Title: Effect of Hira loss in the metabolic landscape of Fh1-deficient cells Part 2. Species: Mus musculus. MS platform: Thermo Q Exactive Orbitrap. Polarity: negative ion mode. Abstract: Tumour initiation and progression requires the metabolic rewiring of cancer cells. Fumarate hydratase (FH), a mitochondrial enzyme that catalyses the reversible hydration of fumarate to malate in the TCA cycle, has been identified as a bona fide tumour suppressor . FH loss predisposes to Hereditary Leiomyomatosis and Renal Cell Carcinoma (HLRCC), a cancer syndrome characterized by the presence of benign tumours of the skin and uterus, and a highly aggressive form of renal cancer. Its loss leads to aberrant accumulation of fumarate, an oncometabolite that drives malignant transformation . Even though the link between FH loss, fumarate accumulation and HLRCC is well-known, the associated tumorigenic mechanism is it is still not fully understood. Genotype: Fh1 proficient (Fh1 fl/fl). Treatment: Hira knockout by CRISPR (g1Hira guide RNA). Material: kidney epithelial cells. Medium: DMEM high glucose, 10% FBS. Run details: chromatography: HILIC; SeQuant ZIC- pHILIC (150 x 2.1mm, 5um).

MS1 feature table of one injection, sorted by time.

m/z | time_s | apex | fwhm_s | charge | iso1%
215.056 | 102 | 1.2e5 | 24 | - | -
296.082 | 102 | 8.9e4 | 15 | - | -
147.030 | 104 | 2.4e5 | 28 | - | -
105.960 | 104 | 1.4e5 | 9 | - | -
90.971 | 104 | 1.0e5 | 20 | - | -
480.172 | 104 | 9.1e4 | 13 | - | -
298.030 | 104 | 8.1e4 | 6 | - | -
93.019 | 105 | 1.5e5 | 67 | - | -
94.993 | 105 | 1.0e5 | 20 | - | -
174.077 | 105 | 1.0e5 | 16 | - | -
194.049 | 105 | 8.9e4 | 9 | - | -
141.075 | 105 | 8.9e4 | 22 | - | -
73.030 | 106 | 8.6e5 | 49 | - | -
308.058 | 106 | 1.7e5 | 23 | - | -
144.067 | 106 | 1.2e5 | 19 | - | -
175.061 | 106 | 8.1e4 | 13 | - | -
135.971 | 106 | 7.1e4 | 27 | - | -
219.186 | 107 | 1.1e5 | 42 | - | -
162.960 | 107 | 8.3e4 | 14 | - | -
95.980 | 107 | 6.7e4 | 30 | - | -
286.014 | 109 | 9.8e4 | 14 | - | -
140.919 | 109 | 7.9e4 | 29 | - | -
127.051 | 109 | 6.6e4 | 24 | - | -
130.051 | 110 | 4.7e5 | 10 | - | -
206.047 | 110 | 3.5e5 | 34 | - | -
164.035 | 110 | 2.2e5 | 34 | - | -
216.088 | 110 | 1.2e5 | 16 | - | -
73.030 | 111 | 7.7e5 | 6 | - | -
170.997 | 111 | 7.5e5 | 33 | - | -
75.009 | 111 | 6.2e5 | 5 | - | -
377.143 | 111 | 2.0e5 | 39 | - | -
250.037 | 111 | 1.9e5 | 38 | - | -
146.046 | 111 | 1.5e5 | 14 | - | -
139.007 | 111 | 1.1e5 | 25 | - | -
142.917 | 111 | 9.0e4 | 28 | - | -
78.919 | 111 | 8.8e4 | 32 | - | -
190.072 | 112 | 5.1e5 | 10 | 1 | 9
160.062 | 115 | 4.8e5 | 18 | - | -
118.051 | 115 | 3.1e5 | 35 | - | -
259.130 | 115 | 1.1e5 | 19 | - | -
166.957 | 115 | 7.1e4 | 9 | - | -
154.037 | 116 | 1.3e5 | 33 | - | -
355.098 | 116 | 1.3e5 | 21 | - | -
71.014 | 116 | 8.7e4 | 24 | - | -
215.047 | 116 | 7.9e4 | 11 | - | -
82.030 | 118 | 8.4e4 | 23 | - | -
98.025 | 119 | 7.5e5 | 111 | - | -
73.030 | 119 | 7.3e5 | 5 | - | -
154.064 | 119 | 9.0e4 | 15 | - | -
85.030 | 120 | 4.9e5 | 9 | - | -
290.030 | 120 | 7.2e4 | 29 | - | -
124.040 | 120 | 7.0e4 | 30 | - | -
195.051 | 120 | 6.9e4 | 21 | - | -
101.064 | 120 | 6.5e4 | 18 | - | -
312.011 | 123 | 9.4e4 | 7 | - | -
74.998 | 123 | 6.8e4 | 6 | - | -
103.999 | 124 | 5.9e5 | 115 | - | -
75.001 | 124 | 2.3e5 | 11 | - | -
217.083 | 124 | 1.2e5 | 30 | - | -
105.019 | 124 | 1.0e5 | 6 | - | -
172.958 | 124 | 7.8e4 | 9 | - | -
203.002 | 124 | 7.5e4 | 6 | - | -
89.043 | 124 | 6.6e4 | 19 | - | -
75.006 | 125 | 6.1e5 | 9 | - | -
75.015 | 125 | 3.7e5 | 7 | - | -
272.019 | 125 | 1.1e5 | 31 | - | -
73.030 | 128 | 8.3e5 | 9 | 1 | 9
74.991 | 128 | 3.7e5 | 9 | - | -
75.015 | 128 | 2.5e5 | 15 | - | -
101.057 | 128 | 8.5e4 | 9 | - | -
124.122 | 128 | 7.9e4 | 14 | - | -
97.030 | 129 | 8.1e4 | 10 | - | -
76.988 | 130 | 7.3e4 | 23 | - | -
244.171 | 131 | 1.4e5 | 9 | - | -
219.103 | 133 | 1.5e5 | 63 | - | -
128.997 | 133 | 8.3e4 | 81 | - | -
108.996 | 134 | 1.2e5 | 10 | - | -
105.038 | 135 | 9.6e4 | 16 | - | -
97.041 | 135 | 6.5e4 | 16 | - | -
101.024 | 138 | 3.2e5 | 208 | - | -
75.018 | 138 | 9.4e4 | 15 | - | -
235.155 | 138 | 8.1e4 | 29 | - | -
75.016 | 139 | 3.4e5 | 10 | - | -
75.012 | 139 | 3.4e5 | 15 | 1 | 9
98.949 | 139 | 1.4e5 | 6 | - | -
101.064 | 139 | 7.5e4 | 28 | - | -
77.013 | 140 | 7.4e5 | 11 | - | -
75.002 | 140 | 3.8e5 | 11 | - | -
330.172 | 140 | 1.0e5 | 25 | - | -
429.184 | 140 | 7.9e4 | 8 | - | -
371.067 | 140 | 6.9e4 | 6 | - | -
307.213 | 140 | 6.9e4 | 9 | - | -
197.155 | 140 | 6.8e4 | 9 | - | -
170.090 | 140 | 6.5e4 | 13 | - | -
132.923 | 141 | 1.4e5 | 13 | - | -
264.161 | 141 | 9.3e4 | 25 | - | -
180.067 | 141 | 8.6e4 | 61 | - | -
253.145 | 141 | 7.7e4 | 33 | - | -
164.072 | 141 | 6.8e4 | 23 | - | -
219.160 | 141 | 6.7e4 | 25 | - | -
284.268 | 143 | 1.4e5 | 33 | - | -
141.924 | 143 | 1.1e5 | 49 | - | -
240.052 | 143 | 6.8e4 | 9 | - | -
250.174 | 143 | 6.5e4 | 14 | - | -
294.180 | 144 | 2.2e5 | 34 | - | -
219.186 | 144 | 1.1e5 | 16 | - | -
444.200 | 144 | 9.9e4 | 14 | - | -
251.149 | 144 | 6.8e4 | 18 | - | -
159.103 | 144 | 6.6e4 | 21 | - | -
228.205 | 144 | 6.5e4 | 10 | - | -
281.249 | 145 | 6.0e5 | 23 | 1 | 21
188.986 | 145 | 3.2e5 | 8 | - | -
279.233 | 145 | 8.0e4 | 21 | - | -
123.045 | 145 | 7.5e4 | 9 | - | -
285.135 | 146 | 7.7e5 | 43 | - | -
101.057 | 146 | 7.7e4 | 16 | - | -
269.249 | 146 | 6.8e4 | 18 | - | -
222.122 | 148 | 9.8e4 | 96 | - | -
277.145 | 148 | 9.5e4 | 30 | - | -
254.104 | 148 | 7.9e4 | 25 | - | -
241.145 | 149 | 3.0e5 | 40 | - | -
816.541 | 149 | 1.6e5 | 23 | - | -
125.061 | 149 | 7.2e4 | 25 | - | -
181.087 | 149 | 6.6e4 | 11 | - | -
117.019 | 150 | 5.8e5 | 106 | - | -
714.510 | 150 | 1.5e5 | 22 | - | -
303.145 | 150 | 1.4e5 | 28 | - | -
211.061 | 150 | 1.1e5 | 19 | - | -
102.020 | 150 | 7.7e4 | 40 | - | -
717.529 | 150 | 7.1e4 | 11 | - | -
235.122 | 152 | 1.7e5 | 26 | - | -
342.135 | 152 | 1.3e5 | 24 | - | -
286.138 | 152 | 1.2e5 | 29 | - | -
872.604 | 152 | 1.1e5 | 15 | - | -
170.028 | 152 | 7.1e4 | 16 | - | -
698.514 | 152 | 6.6e4 | 15 | - | -
722.515 | 153 | 3.0e5 | 21 | - | -
885.552 | 153 | 2.9e5 | 23 | 1 | 57
849.607 | 153 | 1.9e5 | 15 | 1 | 28
804.577 | 153 | 1.7e5 | 16 | - | -
269.103 | 153 | 1.7e5 | 16 | - | -
726.546 | 153 | 1.4e5 | 16 | 1 | 57
219.167 | 153 | 1.2e5 | 10 | - | -
740.525 | 153 | 1.2e5 | 20 | - | -
812.546 | 153 | 1.2e5 | 11 | 1 | 53
859.535 | 153 | 1.1e5 | 15 | 1 | 51
830.593 | 153 | 1.1e5 | 19 | 1 | 67
861.552 | 153 | 1.0e5 | 15 | - | -
828.578 | 153 | 9.4e4 | 13 | - | -
834.529 | 153 | 9.2e4 | 14 | - | -
305.176 | 153 | 8.6e4 | 28 | - | -
763.562 | 154 | 8.3e5 | 14 | 1 | 46
238.109 | 154 | 8.1e5 | 24 | 1 | 15
847.592 | 154 | 3.8e5 | 15 | - | -
790.524 | 154 | 3.6e5 | 18 | 1 | 51
100.986 | 154 | 3.2e5 | 14 | - | -
778.561 | 154 | 2.9e5 | 15 | 1 | 41
766.538 | 154 | 2.6e5 | 23 | 1 | 54
724.530 | 154 | 2.4e5 | 20 | 1 | 46
760.515 | 154 | 2.3e5 | 21 | 1 | 49
307.167 | 154 | 2.2e5 | 39 | 1 | 21
887.566 | 154 | 2.0e5 | 16 | 1 | 56
716.525 | 154 | 1.7e5 | 13 | - | -
842.557 | 154 | 1.6e5 | 14 | 1 | 50
870.588 | 154 | 1.5e5 | 13 | 1 | 47
377.143 | 154 | 1.4e5 | 13 | - | -
262.145 | 154 | 1.4e5 | 26 | - | -
328.156 | 154 | 1.3e5 | 28 | - | -
219.187 | 154 | 1.1e5 | 8 | - | -
738.510 | 154 | 1.1e5 | 15 | 1 | 44
80.012 | 154 | 1.0e5 | 9 | - | -
836.544 | 154 | 1.0e5 | 11 | - | -
698.559 | 154 | 9.9e4 | 11 | 1 | 56
774.545 | 154 | 9.1e4 | 18 | - | -
835.536 | 154 | 8.9e4 | 13 | - | -
167.054 | 154 | 8.9e4 | 14 | - | -
688.493 | 154 | 8.8e4 | 14 | - | -
261.113 | 154 | 8.8e4 | 15 | - | -
732.483 | 154 | 8.5e4 | 14 | - | -
772.531 | 154 | 8.3e4 | 15 | 1 | 66
833.520 | 154 | 8.2e4 | 9 | - | -
728.560 | 154 | 7.6e4 | 18 | - | -
817.545 | 154 | 7.6e4 | 13 | - | -
715.514 | 154 | 7.6e4 | 10 | - | -
874.618 | 154 | 7.5e4 | 11 | - | -
115.921 | 154 | 7.4e4 | 24 | - | -
101.065 | 154 | 7.3e4 | 8 | - | -
873.673 | 154 | 7.1e4 | 11 | - | -
883.536 | 154 | 6.7e4 | 11 | - | -
381.204 | 155 | 4.7e5 | 23 | 1 | 24
386.183 | 155 | 3.8e5 | 14 | 1 | 19
748.530 | 155 | 3.1e5 | 23 | 1 | 47
844.573 | 155 | 2.8e5 | 23 | 1 | 49
135.971 | 155 | 2.6e5 | 9 | - | -
746.515 | 155 | 2.3e5 | 22 | 1 | 71
764.511 | 155 | 2.2e5 | 17 | 1 | 48
742.541 | 155 | 2.0e5 | 13 | - | -
761.548 | 155 | 1.7e5 | 13 | 1 | 46
219.114 | 155 | 1.5e5 | 11 | - | -
752.562 | 155 | 1.5e5 | 13 | 1 | 46
137.024 | 155 | 1.3e5 | 20 | - | -
169.066 | 155 | 1.3e5 | 23 | - | -
806.556 | 155 | 1.1e5 | 19 | - | -
207.012 | 155 | 1.0e5 | 10 | - | -
868.573 | 155 | 9.9e4 | 18 | 1 | 65
239.093 | 155 | 8.8e4 | 22 | - | -
311.169 | 155 | 8.7e4 | 11 | - | -
270.102 | 155 | 8.1e4 | 8 | - | -
769.560 | 155 | 7.6e4 | 10 | - | -
154.087 | 157 | 8.8e5 | 10 | 1 | 9
806.593 | 157 | 3.5e5 | 19 | 1 | 53
788.547 | 157 | 3.2e5 | 18 | - | -
750.546 | 157 | 2.8e5 | 15 | 1 | 49
152.072 | 157 | 2.3e5 | 10 | - | -
325.156 | 157 | 2.2e5 | 11 | - | -
524.279 | 157 | 2.1e5 | 8 | - | -
502.295 | 157 | 1.7e5 | 8 | - | -
462.300 | 157 | 1.6e5 | 8 | - | -
194.119 | 157 | 1.4e5 | 13 | - | -
723.519 | 157 | 1.3e5 | 14 | - | -
786.530 | 157 | 1.1e5 | 18 | - | -
700.530 | 157 | 1.1e5 | 14 | - | -
225.077 | 157 | 1.1e5 | 15 | - | -
248.080 | 157 | 1.0e5 | 6 | - | -
832.608 | 157 | 9.3e4 | 14 | - | -
673.482 | 157 | 9.2e4 | 9 | - | -
108.022 | 157 | 9.1e4 | 71 | - | -
805.581 | 157 | 9.1e4 | 17 | - | -
139.007 | 157 | 9.1e4 | 16 | - | -
325.185 | 157 | 9.0e4 | 15 | - | -
744.555 | 157 | 8.6e4 | 13 | - | -
856.608 | 157 | 6.6e4 | 14 | - | -
436.284 | 158 | 6.5e5 | 8 | - | -
582.342 | 158 | 6.3e5 | 9 | 1 | 31
478.295 | 158 | 6.2e5 | 6 | 1 | 20
480.310 | 158 | 5.8e5 | 8 | 1 | 26
114.936 | 158 | 4.8e5 | 8 | - | -
554.310 | 158 | 4.8e5 | 5 | 1 | 25
452.279 | 158 | 4.5e5 | 5 | - | -
584.358 | 158 | 4.5e5 | 10 | 1 | 25
475.257 | 158 | 3.9e5 | 5 | - | -
227.093 | 158 | 3.2e5 | 6 | - | -
252.135 | 158 | 2.9e5 | 9 | - | -
265.148 | 158 | 2.4e5 | 15 | - | -
105.936 | 158 | 1.5e5 | 11 | - | -
448.213 | 158 | 1.3e5 | 5 | - | -
409.236 | 158 | 1.3e5 | 8 | - | -
526.295 | 158 | 1.1e5 | 8 | - | -
149.061 | 158 | 8.2e4 | 39 | - | -
540.332 | 158 | 6.9e4 | 5 | - | -
619.289 | 159 | 5.4e5 | 5 | - | -
571.290 | 159 | 5.1e5 | 5 | - | -
522.284 | 159 | 5.0e5 | 5 | - | -
397.199 | 159 | 5.0e5 | 5 | - | -
438.299 | 159 | 4.7e5 | 5 | - | -
223.109 | 159 | 4.5e5 | 6 | - | -
110.025 | 159 | 4.2e5 | 5 | - | -
260.129 | 159 | 3.7e5 | 14 | - | -
524.300 | 159 | 3.5e5 | 6 | - | -
131.071 | 159 | 2.8e5 | 5 | - | -
199.098 | 159 | 2.0e5 | 8 | - | -
158.082 | 159 | 1.6e5 | 8 | - | -
107.934 | 159 | 1.5e5 | 10 | - | -
623.320 | 159 | 1.5e5 | 5 | - | -
193.050 | 159 | 1.4e5 | 9 | - | -
125.036 | 159 | 1.2e5 | 10 | - | -
149.097 | 159 | 1.2e5 | 170 | - | -
226.108 | 160 | 9.0e5 | 5 | - | -
73.030 | 160 | 8.5e5 | 25 | - | -
157.051 | 160 | 7.7e5 | 5 | - | -
366.166 | 160 | 7.6e5 | 4 | - | -
138.086 | 160 | 6.8e5 | 4 | - | -
188.092 | 160 | 4.9e5 | 4 | - | -
283.008 | 160 | 4.1e5 | 4 | - | -
142.051 | 160 | 4.0e5 | 5 | - | -
181.071 | 160 | 3.9e5 | 5 | - | -
99.009 | 160 | 3.5e5 | 5 | - | -
143.035 | 160 | 3.5e5 | 5 | - | -
156.067 | 160 | 3.2e5 | 12 | - | -
170.082 | 160 | 3.2e5 | 8 | - | -
187.109 | 160 | 3.1e5 | 4 | - | -
224.093 | 160 | 3.0e5 | 5 | - | -
159.066 | 160 | 2.8e5 | 9 | - | -
405.192 | 160 | 2.7e5 | 9 | - | -
173.046 | 160 | 2.5e5 | 6 | - | -
192.066 | 160 | 2.3e5 | 4 | - | -
172.098 | 160 | 2.3e5 | 4 | - | -
187.097 | 160 | 2.0e5 | 8 | - | -
106.041 | 160 | 1.5e5 | 11 | - | -
147.066 | 160 | 1.5e5 | 8 | - | -
196.098 | 160 | 1.4e5 | 8 | - | -
145.087 | 160 | 1.3e5 | 8 | - | -
199.061 | 160 | 1.3e5 | 9 | - | -
161.082 | 160 | 1.0e5 | 6 | - | -
467.279 | 160 | 8.3e4 | 5 | - | -
133.066 | 160 | 7.2e4 | 19 | - | -
96.960 | 160 | 6.9e4 | 15 | - | -
378.242 | 162 | 5.2e5 | 5 | - | -
217.119 | 162 | 2.7e5 | 6 | - | -
177.023 | 162 | 2.1e5 | 4 | - | -
137.036 | 162 | 1.6e5 | 10 | - | -
123.902 | 162 | 1.5e5 | 23 | - | -
316.140 | 162 | 1.5e5 | 5 | - | -
173.082 | 162 | 1.2e5 | 37 | - | -
119.071 | 162 | 1.1e5 | 91 | - | -
103.015 | 163 | 1.0e5 | 80 | - | -
185.046 | 163 | 9.8e4 | 25 | - | -
150.056 | 164 | 5.4e5 | 10 | - | -
201.088 | 164 | 2.7e5 | 8 | - | -
406.199 | 164 | 2.1e5 | 5 | - | -
379.155 | 164 | 1.7e5 | 4 | - | -
372.126 | 164 | 1.3e5 | 11 | - | -
103.065 | 164 | 6.9e4 | 25 | - | -
245.057 | 164 | 6.6e4 | 8 | - | -
103.040 | 165 | 2.0e5 | 20 | - | -
162.023 | 165 | 8.4e4 | 5 | - | -
258.146 | 167 | 1.1e5 | 11 | - | -
211.061 | 167 | 7.5e4 | 14 | - | -
136.991 | 168 | 1.1e5 | 18 | - | -
159.030 | 168 | 9.5e4 | 10 | - | -
204.067 | 169 | 1.7e5 | 9 | - | -
411.157 | 169 | 1.1e5 | 6 | - | -
426.287 | 169 | 9.5e4 | 20 | - | -
101.064 | 169 | 7.2e4 | 10 | - | -
139.051 | 170 | 7.6e4 | 15 | - | -
112.041 | 172 | 2.0e5 | 42 | - | -
160.062 | 173 | 4.3e5 | 10 | - | -
187.061 | 173 | 1.3e5 | 24 | - | -
255.089 | 173 | 1.2e5 | 13 | - | -
186.041 | 173 | 7.6e4 | 9 | - | -
98.025 | 177 | 6.5e5 | 9 | 1 | 6
252.088 | 177 | 1.1e5 | 10 | - | -
254.080 | 177 | 8.1e4 | 10 | - | -
130.051 | 178 | 2.9e5 | 13 | - | -
133.051 | 178 | 6.6e4 | 13 | - | -
442.230 | 178 | 6.6e4 | 6 | - | -
73.030 | 179 | 8.5e5 | 9 | - | -
281.099 | 179 | 8.0e5 | 13 | 1 | 12
179.035 | 179 | 6.0e5 | 11 | 1 | 14
402.193 | 179 | 4.8e5 | 13 | 1 | 22
456.236 | 179 | 4.3e5 | 14 | 1 | 25
240.085 | 179 | 4.2e5 | 10 | - | -
429.192 | 179 | 3.6e5 | 11 | 1 | 18
300.028 | 179 | 2.2e5 | 13 | - | -
298.030 | 179 | 2.2e5 | 14 | - | -
459.197 | 179 | 2.2e5 | 6 | - | -
223.119 | 179 | 1.6e5 | 9 | - | -
451.174 | 179 | 1.2e5 | 11 | - | -
316.081 | 179 | 1.1e5 | 10 | - | -
640.280 | 179 | 7.9e4 | 9 | - | -
111.020 | 181 | 5.6e5 | 10 | - | -
96.970 | 181 | 4.8e5 | 11 | - | -
107.050 | 181 | 2.6e5 | 15 | - | -
132.013 | 181 | 2.2e5 | 10 | - | -
146.082 | 181 | 1.6e5 | 11 | - | -
262.067 | 181 | 1.1e5 | 10 | - | -
392.069 | 181 | 8.0e4 | 13 | - | -
318.029 | 181 | 7.5e4 | 14 | - | -
347.146 | 182 | 2.2e5 | 14 | - | -
159.030 | 182 | 9.7e4 | 11 | - | -
88.040 | 183 | 2.9e5 | 15 | - | -
277.018 | 183 | 2.2e5 | 6 | - | -
101.057 | 184 | 6.8e4 | 13 | - | -
175.061 | 186 | 9.2e4 | 14 | - | -
117.019 | 187 | 4.1e5 | 5 | - | -
180.034 | 187 | 1.3e5 | 18 | - | -
167.054 | 187 | 7.2e4 | 52 | - | -
147.066 | 187 | 7.1e4 | 18 | - | -
155.002 | 187 | 6.9e4 | 13 | - | -
110.976 | 188 | 1.3e5 | 9 | - | -
249.063 | 188 | 8.5e4 | 9 | - | -
144.030 | 189 | 1.9e5 | 14 | - | -
180.042 | 189 | 8.6e4 | 11 | - | -
290.030 | 189 | 8.5e4 | 28 | - | -
196.073 | 192 | 1.6e5 | 11 | - | -
203.104 | 192 | 9.2e4 | 15 | - | -
98.025 | 193 | 6.4e5 | 14 | - | -
144.067 | 193 | 1.8e5 | 13 | - | -
85.030 | 194 | 5.4e5 | 24 | - | -
206.047 | 194 | 3.2e5 | 51 | - | -
174.077 | 194 | 7.3e4 | 16 | - | -
169.062 | 194 | 6.8e4 | 13 | - | -
87.009 | 196 | 8.7e5 | 33 | - | -
355.098 | 197 | 1.4e5 | 39 | - | -
215.047 | 197 | 8.7e4 | 28 | - | -
208.119 | 198 | 2.7e5 | 13 | - | -
216.088 | 198 | 1.6e5 | 16 | - | -
312.012 | 198 | 8.2e4 | 27 | - | -
94.030 | 198 | 7.9e4 | 93 | - | -
96.009 | 200 | 3.2e5 | 58 | - | -
202.072 | 200 | 9.0e4 | 11 | - | -
337.162 | 200 | 7.0e4 | 11 | - | -
250.037 | 201 | 1.7e5 | 52 | - | -
84.951 | 202 | 8.1e4 | 8 | - | -
82.954 | 203 | 2.2e5 | 10 | - | -
194.046 | 203 | 7.8e4 | 9 | - | -
89.033 | 205 | 8.0e4 | 6 | - | -
199.072 | 205 | 7.5e4 | 14 | - | -
98.025 | 206 | 6.8e5 | 13 | - | -
83.025 | 206 | 1.2e5 | 9 | - | -
